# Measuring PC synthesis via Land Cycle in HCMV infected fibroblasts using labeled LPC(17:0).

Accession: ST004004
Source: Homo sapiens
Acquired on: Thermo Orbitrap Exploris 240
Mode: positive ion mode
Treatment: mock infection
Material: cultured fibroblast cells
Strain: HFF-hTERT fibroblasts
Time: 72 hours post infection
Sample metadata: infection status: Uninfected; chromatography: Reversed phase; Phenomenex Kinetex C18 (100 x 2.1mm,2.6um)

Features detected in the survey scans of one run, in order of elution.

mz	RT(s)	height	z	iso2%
746.6810	766	1.9e5	1	25
830.7748	766	1.3e5	1	-
691.5792	766	9.9e4	1	-
1323.2655	766	9.8e4	1	62
974.9108	767	6.7e5	-	-
947.8827	767	2.8e5	-	-
866.8171	767	1.5e5	1	-
712.6967	767	1.0e5	1	-
1407.3591	767	8.2e4	1	-
661.4926	767	7.2e4	-	-
1562.4022	767	6.1e4	1	62
1354.2364	768	1.2e5	1	49
951.9125	768	7.8e4	-	-
717.5947	770	1.1e5	1	-
1380.2512	770	1.0e5	1	49
943.8516	770	9.4e4	-	-
930.8483	771	9.4e5	1	28
766.7436	771	2.5e5	1	-
738.7125	771	1.6e5	1	-
752.7281	771	8.8e4	-	-
935.8036	771	2.4e5	1	30
836.8067	771	1.3e5	1	-
1026.9418	771	9.4e4	1	-
841.7621	771	6.7e4	1	-
920.9010	772	1.2e5	1	-
1001.9298	772	1.2e5	-	-
1014.9421	773	7.2e5	1	28
892.8330	773	2.6e5	1	29
976.9234	773	2.5e5	1	24
980.8634	773	2.4e5	1	-
972.8946	773	1.5e5	-	-
1429.2397	773	6.2e4	-	-
772.6968	773	2.3e5	1	17
856.7906	773	1.9e5	1	-
777.6524	773	1.1e5	1	-
806.7979	773	7.0e4	-	-
969.8666	773	6.9e4	-	-
1064.9579	773	6.7e4	1	-
946.9166	776	1.0e5	1	-
862.8220	776	9.4e4	1	-
689.6210	776	7.7e4	1	-
918.8485	777	1.8e5	1	-
1002.9412	777	1.6e5	-	-
722.6815	777	3.4e5	1	16
806.7739	778	3.4e5	1	18
727.6364	778	2.4e5	1	17
885.7881	782	4.4e5	1	20
956.8638	782	3.8e5	1	-
950.9108	782	3.1e5	1	28
1040.9578	782	2.5e5	1	-
922.8794	782	1.9e5	1	24
1345.1457	782	1.2e5	1	86
1431.2535	782	8.8e4	-	-
798.7123	782	7.7e4	1	-
1028.9579	782	7.3e4	-	-
961.8193	782	8.5e4	1	-
818.8687	782	7.7e4	-	-
710.6812	783	6.9e4	1	-
794.7748	784	1.0e5	1	-
945.8672	784	9.0e4	-	-
715.6364	784	9.0e4	1	-
948.8946	785	1.3e5	1	-
1348.1643	785	8.5e4	1	-
911.8036	786	2.9e5	1	24
832.7906	787	7.2e5	1	18
748.6968	787	6.1e5	1	17
753.6522	787	4.1e5	1	16
976.9265	787	3.0e5	1	28
983.8826	787	2.2e5	-	-
818.7751	787	1.2e5	1	-
1066.9741	787	9.9e4	1	-
1430.2442	787	7.7e4	-	-
790.7436	787	7.5e4	-	-
791.7471	787	6.2e4	-	-
975.9140	787	6.7e4	-	-
1016.9577	789	4.6e5	1	27
1002.9421	789	9.6e4	1	-
932.8640	790	6.7e5	1	31
937.8194	790	1.9e5	1	28
774.7127	793	2.4e5	1	17
779.6678	794	1.2e5	1	-
1042.9735	794	2.8e5	1	29
858.8064	794	2.0e5	1	21
963.8352	794	1.1e5	1	29
958.8793	795	4.5e5	1	-
703.6363	795	1.3e5	1	-
782.7745	795	8.8e4	1	-
808.7907	799	7.5e5	1	16
729.6521	799	6.0e5	1	13
724.6970	799	5.4e5	1	15
369.3516	799	3.9e5	1	-
985.8983	799	2.4e5	-	-
834.8290	799	2.0e5	1	18
794.7751	799	1.5e5	1	-
1373.1771	799	1.5e5	1	-
1069.9926	799	9.0e4	1	-
766.7441	799	7.4e4	1	-
762.7126	799	7.0e4	-	-
1031.9768	799	6.6e4	-	-
1457.2710	799	6.3e4	-	-
